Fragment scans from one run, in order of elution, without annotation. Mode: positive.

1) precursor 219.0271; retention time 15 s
56.9652:5 82.9452:15 84.0809:4 84.9599:35 90.9769:13 98.9754:63 102.9704:9 110.9754:6 116.9861:53 119.0187:12 125.9916:5 128.9862:10 129.0033:43 131.0183:6 134.9967:44 143.0190:18 146.9971:17 147.0141:100 158.9974:15 159.0141:26 159.0508:20 161.0294:10 162.9944:6 170.9966:8 172.9523:4 173.0300:11 177.0092:15 177.0221:16 177.0605:6 189.0078:5 190.9893:31 194.9246:5 196.0460:5 200.9730:21 208.9635:6 219.0288:18

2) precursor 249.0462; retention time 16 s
98.9755:2 101.0084:4 105.0035:3 112.8958:41 113.0085:2 114.8934:3 119.0191:11 129.0034:49 131.0190:9 141.0032:2 143.0191:39 147.0140:100 153.0034:4 155.0190:35 157.0349:2 159.0141:27 161.0297:27 165.0248:2 167.0187:3 170.0303:3 171.0140:13 173.0297:36 177.0247:19 180.8934:8 183.0143:5 185.0299:6 189.0246:54 191.0403:4 201.0249:4 203.0399:3 207.0351:7 219.0354:4 221.0510:9 231.0349:5 239.0620:2 249.0459:51

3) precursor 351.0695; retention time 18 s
96.9221:11 112.8959:18 114.8930:8 143.0196:6 157.0342:7 180.9048:10 184.2212:4 185.0301:4 189.0069:9 191.0407:5 196.8678:5 207.0171:4 213.2576:5 215.0417:4 230.8678:5 231.0162:9 231.0350:12 318.3933:5 351.0693:100

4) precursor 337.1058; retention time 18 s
70.0655:4 96.9218:2 98.9759:2 112.8958:5 114.8934:3 124.9606:1 127.0243:2 145.0349:7 155.0188:4 156.9812:4 157.0350:4 158.9967:4 161.0300:2 164.9202:2 170.9968:3 171.0137:5 173.0303:8 174.9916:36 177.0070:2 180.9047:7 189.0067:4 193.0024:31 195.0365:2 196.8801:3 199.0091:2 201.0238:2 211.0122:2 216.9483:3 217.0021:36 217.0202:29 229.0208:9 235.0104:10 235.0341:8 247.0111:8 337.1066:100

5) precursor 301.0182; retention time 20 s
154.0138:1 155.0194:1 156.9754:2 160.0136:1 161.0294:1 161.0414:2 173.0287:2 174.9866:1 180.8931:7 180.9747:9 198.9855:100 203.0513:1 210.9855:6 216.9964:30 219.9909:1 221.0511:1 222.0017:3 228.9965:19 240.9955:7 241.0155:1 247.0078:3 252.9957:2 259.0019:2 259.0293:3 271.0081:1 301.0150:9

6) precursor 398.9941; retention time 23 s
70.0650:2 89.0417:2 158.9970:10 177.0077:5 180.8198:3 180.9748:11 189.0083:3 198.1870:3 198.9856:100 210.9852:7 216.9957:17 219.0182:7 228.9965:28 233.0685:3 237.0736:3 240.9964:24 247.0075:4 252.9964:4 259.0061:10 279.0386:4 301.0158:55 319.0230:13 338.0388:3 342.0388:3

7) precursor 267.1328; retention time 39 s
50.9819:3 69.0808:4 77.0081:4 96.0447:4 169.0165:5 187.0278:11 189.0547:6 207.0665:5 207.1004:4 209.0780:6 249.0876:9 249.1241:16 267.1304:100

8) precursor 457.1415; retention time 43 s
118.0858:6 143.9675:7 199.0648:20 217.0749:25 247.8377:7 258.7743:7 279.0264:10 297.0320:100 315.0417:47 343.8986:8

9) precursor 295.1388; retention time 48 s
59.0637:2 68.9904:2 111.0447:3 119.9769:3 125.0965:7 138.0116:3 192.1005:12 210.9820:3 215.0385:5 215.0590:5 235.1060:100 252.1337:4 295.1391:99

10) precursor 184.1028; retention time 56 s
56.9654:10 81.8695:6 98.0601:11 105.8699:5 138.0914:13 157.1725:6 161.0125:12 166.1223:8 184.1032:100

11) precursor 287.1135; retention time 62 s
52.9024:3 72.0811:5 163.8921:6 174.1844:5 182.1541:10 185.0490:6 241.0741:14 259.0869:10 287.1139:100

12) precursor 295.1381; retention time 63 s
51.0238:1 86.0507:1 86.0966:2 105.8888:1 134.8433:2 192.1000:14 235.1058:100 295.1400:73

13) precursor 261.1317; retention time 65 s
56.9545:3 95.0489:5 98.9755:16 111.0860:4 116.9862:18 134.9961:8 201.0900:4 203.0595:11 215.0595:16 223.0507:5 233.0701:12 261.1315:100

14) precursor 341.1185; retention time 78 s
51.9122:3 52.9783:3 91.0089:3 195.0993:13 250.8886:4 281.1473:6 312.7975:5 341.1187:100

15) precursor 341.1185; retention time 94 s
90.8693:4 90.9123:5 155.0711:5 323.1470:6 341.1187:100

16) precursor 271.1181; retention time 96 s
84.9598:34 100.9022:5 102.9704:10 139.8579:6 168.0832:5 197.8087:6 211.0945:5 228.1136:7 243.0168:8 261.0276:8 271.1186:100

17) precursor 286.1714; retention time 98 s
68.8886:6 69.9987:5 104.1072:34 115.9343:6 130.1550:7 245.2729:7 246.0978:7 254.0903:13 268.1596:14 276.2716:7 286.1707:100

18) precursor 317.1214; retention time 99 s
117.0236:7 197.0808:10 259.1157:11 317.1219:100

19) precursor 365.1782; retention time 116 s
277.8557:4 281.0476:4 291.0627:3 347.1682:97 365.1784:100

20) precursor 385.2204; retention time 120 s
167.0700:14 237.0291:7 282.3208:5 361.2664:6 385.2231:100

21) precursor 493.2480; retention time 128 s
111.0419:4 127.0363:4 134.0029:4 199.0923:4 205.0482:6 390.2111:36 410.2779:4 433.2171:100 493.2466:50

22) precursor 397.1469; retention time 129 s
60.0326:3 170.0829:4 201.2251:4 205.0475:6 234.0866:7 235.0948:16 397.1445:100

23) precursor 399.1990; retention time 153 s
70.0654:5 73.0289:5 85.0287:7 102.9121:7 123.0431:6 223.0916:5 247.2545:7 339.1790:6 381.1898:16 399.1980:100

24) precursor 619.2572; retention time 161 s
102.1228:5 185.0440:5 203.0525:9 249.1467:17 265.1677:4 289.0898:14 293.1365:10 311.1468:100 331.1013:8 349.1109:66 457.1472:7 473.2003:53 564.5618:4 619.2661:74

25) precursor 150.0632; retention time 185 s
95.0490:1 96.0524:2 105.0335:20 106.0367:65 150.0630:100

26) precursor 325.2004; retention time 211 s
67.0546:10 69.0702:9 81.0701:16 83.0494:12 83.0857:9 86.0965:16 91.0544:17 93.0699:10 95.0491:7 95.0855:14 97.0648:9 97.1012:7 99.0441:16 99.0805:10 107.0854:12 109.0648:10 109.1013:12 119.0856:8 123.0806:19 125.0961:19 133.1013:12 135.0803:10 135.1171:7 137.0959:8 139.0753:9 145.1010:7 149.0955:9 155.1071:7 163.1118:9 165.0906:10 179.1063:8 223.1338:10 289.1794:21 307.1569:7 307.1900:17 325.1990:100

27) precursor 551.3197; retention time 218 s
71.8791:6 71.9878:5 81.0704:8 83.0495:7 107.0855:7 113.8991:6 163.0737:8 200.2224:6 223.1302:7 249.1486:8 251.1268:10 333.1688:8 335.1840:13 349.2014:9 409.2178:10 435.2357:16 444.1803:7 493.2756:13 551.3214:100

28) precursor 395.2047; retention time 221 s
71.0496:13 81.0701:7 83.0495:8 93.0701:9 95.0493:10 95.0858:12 99.0441:16 99.0807:9 105.0698:9 107.0855:22 109.0647:12 119.0854:12 121.1013:10 123.0798:10 125.0590:8 125.0958:22 127.0757:9 127.1119:21 133.1012:8 137.0963:7 145.1018:7 147.1173:7 149.0598:21 153.0915:9 155.1070:17 163.1121:11 177.1269:13 181.1219:10 191.1064:9 209.1167:14 225.1115:12 260.0224:7 272.2305:8 359.2220:12 377.1940:11 395.1988:100

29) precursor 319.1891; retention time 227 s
59.0496:5 67.0547:4 69.0704:4 81.0702:10 93.0702:7 95.0491:5 95.0858:7 99.0445:5 99.0598:3 99.0803:4 105.0702:5 107.0856:10 111.0809:5 119.0855:8 121.1006:5 133.1015:5 135.0804:4 145.1020:6 149.0961:5 161.0956:5 163.1125:4 169.0730:3 171.1172:5 173.0970:4 197.0120:7 259.1678:6 273.1844:6 276.1620:4 301.1461:4 301.1804:13 301.2169:5 319.1887:100

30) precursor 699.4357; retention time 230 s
81.0336:2 229.0751:12 241.1115:2 247.0856:6 251.0946:2 259.1219:1 269.1062:14 287.1166:4 333.1743:8 351.1846:15 369.1953:100 370.1982:3 387.2061:42 388.2077:1 410.2212:4

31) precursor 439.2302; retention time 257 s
71.0498:5 81.0702:8 82.0718:6 93.0699:9 95.0856:9 107.0856:11 109.1011:17 119.0850:7 121.1011:7 157.1019:8 275.1556:7 317.1852:14 335.7332:6 358.7202:6 439.2267:100

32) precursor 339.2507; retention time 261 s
55.0548:2 57.0704:3 62.9822:5 67.0545:2 69.0703:3 71.0859:6 79.0545:2 81.0700:6 83.0861:2 93.0700:5 95.0854:7 97.0650:4 97.1011:4 99.0804:6 107.0856:3 109.0652:4 109.1011:4 113.0597:4 121.1014:4 123.0802:3 125.0966:3 133.1013:3 135.0807:3 139.1115:4 151.1122:3 163.0520:3 169.0865:3 177.1274:2 181.0626:8 197.0787:4 205.1227:2 275.2001:2 293.2118:7 303.1950:4 321.2074:5 339.2510:100

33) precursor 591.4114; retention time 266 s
59.0497:7 67.0547:5 79.0540:5 81.0702:6 89.0598:12 91.0549:5 91.9011:6 105.0339:6 125.0963:10 133.0871:10 133.1005:7 215.0378:6 227.1280:19 329.7205:7 533.7238:7 591.4097:100

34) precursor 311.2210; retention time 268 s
55.0548:8 57.0704:8 67.0546:18 69.0704:8 71.0494:8 71.0859:18 79.0546:11 81.0702:20 83.0857:8 93.0699:16 95.0857:25 97.1013:8 99.0807:10 107.0858:13 109.1014:25 119.0855:9 121.1012:15 123.0804:8 123.1169:7 125.0961:13 127.1119:14 133.1015:10 135.1167:7 137.0967:9 139.1119:24 151.1122:11 155.1070:19 156.0115:7 156.0772:9 163.1117:7 167.1068:8 173.1173:11 265.2163:6 275.2012:21 293.2114:53 311.2200:100

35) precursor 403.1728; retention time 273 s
55.0548:68 83.0858:94 88.0604:57 89.0458:53 91.9072:83 95.0858:100 107.0860:69 109.1016:94 111.0804:59 135.0451:67 137.0602:71 201.2041:53 226.2165:100

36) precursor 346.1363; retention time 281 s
53.9630:1 56.9654:15 57.0704:1 67.0547:1 91.0545:2 91.9018:1 136.9218:6 154.9323:23 156.9485:1 163.1157:1 172.9431:92 187.9018:1 190.9535:100 195.9587:3 208.9646:4 213.9698:3 243.1646:2 254.1257:1 261.1733:2 278.2353:1 279.1816:1 291.9157:1 308.2232:1 323.1208:13 341.1310:52 341.1721:3

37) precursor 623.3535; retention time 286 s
55.0547:3 68.0698:3 95.0855:4 97.1011:4 107.0858:3 125.0964:5 142.9387:36 153.0918:3 161.0960:3 164.0295:3 181.1218:4 189.1130:5 193.2358:3 198.8109:3 227.1278:6 311.1266:100 335.2200:63 444.0802:3 451.6514:4 471.7119:3 480.9013:3

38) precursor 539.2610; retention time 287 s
59.0498:2 61.9917:1 67.0544:2 71.0494:2 79.0544:2 93.0702:3 95.0853:2 97.1010:2 105.0700:76 106.9928:2 107.0853:2 125.0965:3 149.0367:2 152.8850:2 161.1335:2 187.0521:100 189.1277:2 205.0629:3 243.1151:23 299.1786:14 351.1819:2 363.1554:3

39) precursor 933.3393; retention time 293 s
105.0338:16 149.0601:57 156.0866:4 161.8625:4 162.0163:4 197.0126:51 215.0231:30 223.0279:12 267.0550:36 285.0650:14 327.0542:21 345.0652:9 347.0110:6 347.9835:6 371.0797:44 389.0944:5 451.0376:47 452.0421:4 469.0481:42 536.6600:5 567.6306:4 572.9916:4 619.1232:8 619.2249:100

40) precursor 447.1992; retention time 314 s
57.0705:2 71.0860:2 81.0701:2 83.0854:1 89.0599:2 91.9081:2 93.0703:2 95.0858:2 97.1016:1 99.0807:1 107.0853:1 109.1012:2 119.0858:2 121.1015:1 133.1018:2 176.2059:1 220.8700:1 277.0047:2 365.1440:7 383.1564:8 401.1674:85 402.1730:2 411.2886:1 419.1779:100 424.1832:5 437.1899:14 442.1933:6

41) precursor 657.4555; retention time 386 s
57.0704:5 59.0497:13 64.9893:5 71.0859:7 85.1015:7 89.0600:15 133.0861:8 154.1012:5 311.3751:7 401.1035:5 404.6921:5 657.4555:100

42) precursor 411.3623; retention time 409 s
57.0704:17 69.0703:30 81.0701:62 83.0857:22 85.0649:17 93.0699:13 95.0856:100 97.1013:12 107.0854:25 109.1012:50 119.0856:21 121.1016:27 123.1172:38 133.1014:27 135.1169:30 137.1326:96 145.1012:14 147.1172:20 149.1324:23 157.1013:11 159.1170:19 161.1326:38 163.1484:16 173.0961:19 173.1324:11 175.1119:15 187.1478:14 189.1638:16 191.1069:28 191.1799:33 201.1641:17 203.1797:15 243.2109:14 365.2997:13 393.3556:31 411.3676:70

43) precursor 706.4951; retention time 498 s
57.0704:22 81.0044:5 94.1315:5 282.3191:6 327.0774:19 383.1431:37 396.3943:7 439.2044:59 470.1516:6 495.2663:100 551.3314:45 607.3913:47 663.4551:15

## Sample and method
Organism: Homo sapiens
MS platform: Q Exactive
Sample: material: skin swab; method: C18 reverse phase, positive ESI, Q Exactive; treatment: bacteriophage therapy with antibiotics; clinical group: Staphylococcus aureus device infection; time: day 23; extract: ethanol-water (1:1)
Dataset: Bacteriophage
Tags: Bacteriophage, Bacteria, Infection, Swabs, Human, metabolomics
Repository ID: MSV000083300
